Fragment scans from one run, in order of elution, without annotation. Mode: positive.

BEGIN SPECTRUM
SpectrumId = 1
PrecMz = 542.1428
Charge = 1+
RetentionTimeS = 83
161.071 0.28
167.082 0.05
178.032 0.25
199.108 0.05
201.065 0.04
203.064 0.07
213.066 0.13
219.059 0.33
227.103 0.30
245.113 0.15
247.054 1.00
248.057 0.08
273.087 0.38
274.091 0.04
291.098 0.05
326.114 0.13
344.123 0.05
356.124 0.11
374.135 0.06
390.112 0.31
391.115 0.05
408.122 0.14
END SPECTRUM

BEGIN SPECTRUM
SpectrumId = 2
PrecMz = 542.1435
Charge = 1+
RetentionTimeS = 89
161.071 0.28
167.082 0.04
178.032 0.28
199.108 0.06
203.064 0.06
213.066 0.11
219.059 0.30
227.103 0.29
245.113 0.13
247.054 1.00
248.057 0.10
259.075 0.04
273.087 0.34
274.090 0.04
291.097 0.05
326.114 0.19
344.124 0.04
356.124 0.12
374.135 0.08
390.112 0.31
391.115 0.04
408.122 0.15
END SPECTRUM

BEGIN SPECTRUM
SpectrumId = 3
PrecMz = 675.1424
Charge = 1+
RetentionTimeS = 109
216.990 0.14
243.007 0.17
253.027 0.34
262.996 0.16
269.022 0.13
271.001 0.13
271.037 0.62
289.012 0.13
297.017 0.43
301.012 0.16
311.033 0.19
315.027 1.00
353.043 0.19
355.059 0.14
370.046 0.14
379.023 0.21
381.038 0.32
388.056 0.13
397.033 0.34
398.064 0.14
518.131 0.28
519.133 0.13
END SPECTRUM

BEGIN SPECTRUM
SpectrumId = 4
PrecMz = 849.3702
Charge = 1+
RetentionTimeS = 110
100.076 0.03
215.103 0.36
229.155 1.00
230.158 0.08
233.113 0.21
325.103 0.10
335.087 0.07
371.109 0.03
451.181 0.07
469.193 0.11
487.203 0.07
531.172 0.07
549.182 0.20
557.209 0.04
567.193 0.38
568.196 0.05
575.220 0.03
585.204 0.29
586.207 0.05
603.214 0.26
604.219 0.03
621.225 0.15
END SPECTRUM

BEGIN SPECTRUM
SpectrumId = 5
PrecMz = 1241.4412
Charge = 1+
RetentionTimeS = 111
215.103 0.62
233.113 0.38
325.103 0.20
335.087 0.10
343.114 0.08
353.097 0.06
371.108 0.09
451.182 0.13
469.193 0.25
487.204 0.16
531.172 0.13
549.183 0.40
557.209 0.09
567.193 1.00
568.197 0.11
575.220 0.09
585.204 0.90
586.208 0.13
603.214 0.80
604.218 0.10
621.225 0.59
622.227 0.08
END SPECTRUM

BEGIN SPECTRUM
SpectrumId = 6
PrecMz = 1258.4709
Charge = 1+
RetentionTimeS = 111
215.103 0.41
233.113 0.32
325.103 0.09
335.087 0.06
343.114 0.05
371.108 0.09
389.118 0.07
451.182 0.07
469.193 0.16
487.203 0.12
531.173 0.10
549.183 0.30
557.208 0.09
567.193 0.71
568.196 0.09
575.219 0.08
585.204 0.96
586.206 0.14
603.214 1.00
604.218 0.12
621.225 0.99
622.228 0.12
END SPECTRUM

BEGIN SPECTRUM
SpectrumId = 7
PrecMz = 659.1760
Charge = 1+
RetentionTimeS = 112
289.070 0.11
313.070 0.12
328.082 0.07
331.081 0.07
355.083 0.07
383.076 0.13
385.057 0.07
409.055 0.13
409.139 0.21
427.075 1.00
427.150 0.09
428.079 0.15
445.076 0.06
480.128 0.07
507.138 0.14
525.151 0.35
543.162 0.17
545.177 0.08
623.149 0.11
641.161 0.59
642.163 0.09
659.176 0.54
END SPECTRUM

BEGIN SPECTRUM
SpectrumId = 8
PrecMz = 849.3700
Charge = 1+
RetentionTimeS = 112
215.103 0.37
229.155 1.00
230.158 0.06
233.113 0.18
325.102 0.08
335.088 0.07
353.097 0.04
371.109 0.06
451.182 0.08
469.193 0.12
487.203 0.05
531.172 0.09
549.183 0.17
550.185 0.04
567.193 0.38
568.196 0.05
575.219 0.04
585.204 0.32
586.207 0.05
603.214 0.28
604.218 0.07
621.226 0.14
END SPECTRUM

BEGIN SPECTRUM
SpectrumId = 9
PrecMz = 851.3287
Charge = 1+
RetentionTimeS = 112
100.076 0.10
215.103 1.00
229.155 0.26
230.159 0.13
233.113 0.54
325.103 0.30
335.087 0.22
343.114 0.13
371.109 0.11
451.182 0.23
469.193 0.32
487.203 0.17
531.172 0.20
549.182 0.50
550.187 0.14
567.193 0.90
568.195 0.25
585.204 0.74
586.208 0.18
603.214 0.50
604.219 0.13
621.225 0.32
END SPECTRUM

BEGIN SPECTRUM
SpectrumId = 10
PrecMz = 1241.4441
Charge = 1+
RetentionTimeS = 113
215.103 0.62
233.113 0.41
325.103 0.22
335.088 0.09
343.113 0.07
353.098 0.06
371.109 0.08
371.193 0.08
451.182 0.14
469.193 0.18
487.203 0.13
531.170 0.15
549.183 0.50
557.210 0.10
567.193 1.00
568.197 0.08
585.204 0.88
586.207 0.10
603.215 0.82
604.221 0.12
621.225 0.58
622.228 0.09
END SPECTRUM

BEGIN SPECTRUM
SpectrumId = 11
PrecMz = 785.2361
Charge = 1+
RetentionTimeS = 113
100.076 0.07
198.076 0.06
215.103 0.07
216.087 0.26
307.093 0.03
325.103 0.06
326.087 0.03
335.089 0.04
335.123 0.07
353.135 0.02
372.093 0.08
423.139 0.03
465.150 0.11
467.130 0.13
491.129 0.04
509.140 1.00
510.143 0.13
553.130 0.03
604.201 0.02
723.235 0.03
741.247 0.09
742.250 0.03
END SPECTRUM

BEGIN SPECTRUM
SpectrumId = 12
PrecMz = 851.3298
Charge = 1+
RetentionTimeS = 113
215.103 0.92
229.155 0.22
233.113 0.56
325.103 0.23
335.088 0.16
343.113 0.10
371.192 0.10
388.125 0.10
451.183 0.20
469.193 0.31
487.204 0.15
531.173 0.18
549.182 0.48
550.185 0.13
567.193 1.00
568.197 0.24
585.204 0.69
586.207 0.18
603.215 0.54
604.217 0.15
621.226 0.33
622.226 0.09
END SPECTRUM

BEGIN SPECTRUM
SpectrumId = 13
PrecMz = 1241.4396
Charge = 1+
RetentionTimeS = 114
215.103 0.75
233.113 0.48
325.103 0.18
335.088 0.14
388.124 0.09
451.182 0.17
469.193 0.19
487.205 0.13
531.171 0.11
549.182 0.53
550.184 0.08
557.209 0.07
567.193 0.96
568.196 0.12
575.221 0.16
585.204 0.84
586.204 0.10
603.214 1.00
604.215 0.11
621.225 0.50
622.230 0.10
902.024 0.08
END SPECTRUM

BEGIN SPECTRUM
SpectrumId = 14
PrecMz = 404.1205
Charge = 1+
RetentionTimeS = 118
116.071 0.01
132.102 0.02
142.086 0.02
148.060 0.02
184.097 0.01
201.123 0.01
212.091 0.02
213.123 0.02
227.103 0.02
230.102 0.02
245.113 0.03
247.129 0.01
255.097 0.01
257.150 0.02
270.062 0.44
271.066 0.05
312.073 0.03
315.155 0.02
341.134 0.04
386.110 0.18
387.112 0.02
404.120 1.00
END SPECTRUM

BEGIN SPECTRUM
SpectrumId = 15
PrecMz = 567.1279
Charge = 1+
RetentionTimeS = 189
150.055 0.02
218.027 0.02
244.043 0.76
245.046 0.07
355.075 0.12
367.075 1.00
368.078 0.15
397.085 0.05
433.106 0.06
END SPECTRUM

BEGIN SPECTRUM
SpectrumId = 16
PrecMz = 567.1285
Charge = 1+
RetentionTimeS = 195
218.027 0.03
244.043 0.76
245.046 0.06
290.012 0.04
355.075 0.11
367.042 0.06
367.075 1.00
368.078 0.14
397.085 0.06
433.106 0.06
END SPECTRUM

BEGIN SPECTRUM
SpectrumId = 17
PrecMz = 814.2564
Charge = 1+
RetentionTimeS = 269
253.027 0.16
270.030 0.08
271.038 0.07
288.040 0.09
304.035 0.17
308.045 0.26
311.069 0.18
314.020 0.10
354.051 0.21
355.059 0.27
355.222 0.08
370.046 1.00
371.049 0.11
388.056 0.59
398.041 0.11
411.072 0.08
411.157 0.17
418.030 0.09
442.030 0.13
460.041 0.25
658.251 0.35
814.252 0.09
END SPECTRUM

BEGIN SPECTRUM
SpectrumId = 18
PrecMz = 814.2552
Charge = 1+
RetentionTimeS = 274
215.103 0.12
252.019 0.08
253.027 0.18
271.038 0.09
288.040 0.13
304.035 0.19
308.045 0.30
311.069 0.20
314.019 0.18
315.027 0.09
354.051 0.20
355.059 0.28
355.222 0.11
370.046 1.00
371.049 0.09
388.056 0.71
411.072 0.11
411.157 0.14
442.031 0.19
460.042 0.23
658.250 0.37
659.253 0.10
END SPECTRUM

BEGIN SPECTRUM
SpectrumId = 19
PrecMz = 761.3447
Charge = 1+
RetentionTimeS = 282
100.076 0.24
158.154 0.04
168.065 0.04
170.154 0.04
180.065 0.05
197.092 0.16
198.076 0.11
215.103 0.86
216.106 0.04
224.201 0.15
239.211 0.06
313.389 0.02
325.102 0.04
335.087 0.05
337.212 0.59
338.215 0.08
355.223 1.00
356.226 0.13
END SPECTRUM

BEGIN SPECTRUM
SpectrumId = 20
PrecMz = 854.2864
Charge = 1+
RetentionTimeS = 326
215.103 0.08
227.048 0.09
288.040 0.10
304.035 0.15
308.045 0.27
311.068 0.15
314.019 0.11
354.051 0.25
355.058 0.20
370.046 1.00
371.049 0.12
380.030 0.08
388.056 0.58
395.254 0.11
398.041 0.11
411.072 0.10
418.031 0.09
442.030 0.17
451.189 0.13
460.040 0.29
467.184 0.22
698.282 0.35
END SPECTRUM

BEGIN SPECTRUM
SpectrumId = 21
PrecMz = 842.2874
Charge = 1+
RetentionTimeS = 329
252.019 0.08
253.027 0.14
270.030 0.09
271.038 0.09
288.040 0.14
304.035 0.19
308.045 0.26
311.069 0.12
314.019 0.08
354.051 0.24
355.059 0.27
370.046 1.00
371.049 0.09
388.056 0.64
398.041 0.09
411.072 0.11
418.031 0.08
439.189 0.13
442.030 0.16
460.041 0.27
686.282 0.31
687.285 0.08
END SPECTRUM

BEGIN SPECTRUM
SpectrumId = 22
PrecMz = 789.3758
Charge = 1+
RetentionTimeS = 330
100.076 0.31
123.080 0.02
168.065 0.07
180.066 0.09
186.185 0.03
197.092 0.19
198.076 0.12
198.185 0.04
215.103 0.95
216.106 0.04
252.232 0.16
267.243 0.08
307.092 0.02
325.103 0.03
335.087 0.03
365.243 0.65
366.246 0.06
371.108 0.03
383.254 1.00
384.257 0.14
END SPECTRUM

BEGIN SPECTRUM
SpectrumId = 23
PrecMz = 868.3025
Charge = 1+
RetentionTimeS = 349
253.027 0.15
270.030 0.11
271.038 0.10
288.040 0.12
304.035 0.20
308.045 0.31
311.069 0.16
314.019 0.15
354.051 0.23
355.058 0.26
370.046 1.00
371.049 0.09
388.056 0.68
398.040 0.09
409.269 0.10
411.072 0.13
418.030 0.08
442.030 0.16
460.041 0.23
465.204 0.14
481.199 0.25
712.297 0.33
END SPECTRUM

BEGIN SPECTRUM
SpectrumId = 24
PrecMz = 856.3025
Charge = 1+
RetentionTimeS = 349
252.019 0.08
253.027 0.15
270.030 0.08
271.038 0.10
286.024 0.08
288.041 0.11
304.035 0.16
308.045 0.34
311.069 0.15
314.019 0.11
354.051 0.27
355.059 0.22
370.046 1.00
371.049 0.12
388.056 0.53
398.041 0.12
411.072 0.15
418.031 0.08
442.030 0.18
453.204 0.13
460.041 0.23
700.298 0.30
END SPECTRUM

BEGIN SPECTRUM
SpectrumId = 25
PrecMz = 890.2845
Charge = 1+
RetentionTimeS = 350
265.080 0.09
293.020 0.11
337.010 0.26
359.030 0.09
375.026 0.08
376.033 0.08
377.040 0.19
392.027 0.11
393.035 0.08
395.051 0.14
403.020 0.07
410.038 0.14
415.257 0.37
431.252 0.50
432.255 0.10
433.267 0.90
434.269 0.09
449.261 0.10
459.246 0.15
485.170 0.08
487.186 0.49
890.285 1.00
END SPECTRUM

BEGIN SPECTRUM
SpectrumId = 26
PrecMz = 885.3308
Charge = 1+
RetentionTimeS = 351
253.027 0.10
270.029 0.09
288.040 0.13
304.035 0.17
308.045 0.35
311.069 0.16
314.019 0.16
354.051 0.29
355.059 0.35
370.046 1.00
371.048 0.09
388.056 0.67
398.039 0.10
409.270 0.13
411.073 0.16
418.031 0.08
442.030 0.20
460.041 0.54
465.205 0.11
481.199 0.20
712.297 0.35
868.306 0.14
END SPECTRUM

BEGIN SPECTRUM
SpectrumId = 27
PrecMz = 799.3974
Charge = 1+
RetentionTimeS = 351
100.076 0.06
180.065 0.02
181.097 0.03
182.081 0.16
197.092 0.03
198.076 0.02
199.108 0.25
215.103 0.32
224.201 0.02
260.237 0.02
278.248 0.14
375.264 0.04
391.259 0.19
393.275 1.00
394.278 0.11
409.270 0.45
410.274 0.06
END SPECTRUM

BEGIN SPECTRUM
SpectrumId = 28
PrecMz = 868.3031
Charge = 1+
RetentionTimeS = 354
215.103 0.09
252.019 0.11
253.027 0.15
270.030 0.11
271.037 0.08
288.040 0.13
304.035 0.20
308.045 0.32
311.069 0.20
314.019 0.13
354.051 0.25
355.059 0.28
370.046 1.00
388.056 0.74
398.041 0.11
409.270 0.11
411.072 0.14
442.030 0.19
460.041 0.28
465.205 0.15
481.199 0.28
712.298 0.31
END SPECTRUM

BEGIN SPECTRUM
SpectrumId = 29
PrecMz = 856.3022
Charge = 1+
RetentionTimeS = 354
215.103 0.09
252.019 0.09
253.027 0.17
270.030 0.11
271.038 0.12
288.040 0.15
304.035 0.23
308.045 0.32
311.069 0.17
314.019 0.11
354.051 0.26
355.059 0.29
370.046 1.00
388.056 0.73
397.270 0.09
398.040 0.08
411.073 0.14
442.030 0.20
453.204 0.16
460.041 0.26
700.297 0.34
856.304 0.10
END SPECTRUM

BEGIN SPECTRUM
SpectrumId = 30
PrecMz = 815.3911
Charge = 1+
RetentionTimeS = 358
100.076 0.16
168.065 0.02
180.065 0.03
197.092 0.10
198.076 0.05
215.103 0.63
216.106 0.03
278.248 0.09
293.259 0.03
311.269 0.03
325.103 0.02
335.087 0.02
391.259 0.32
392.263 0.05
409.270 1.00
410.273 0.12
END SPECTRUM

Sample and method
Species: Chryseobacterium sp. YR459
Acquired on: Q Exactive
Study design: Bacterial isolates from Populus trees were each grown in R2A medium, and their culture supernatants were profiled by LC-MS/MS. The study surveys the metabolite output of 153 isolates, with culture medium blanks as controls.
Strain: Chryseobacterium sp. YR459
Extract: methanol-water (1:1)
Method: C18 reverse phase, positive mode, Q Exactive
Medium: R2A
Material: culture supernatant
Project: Populus trees 153 microbial isolates
Keywords: Populus tree, Plant-microbiome
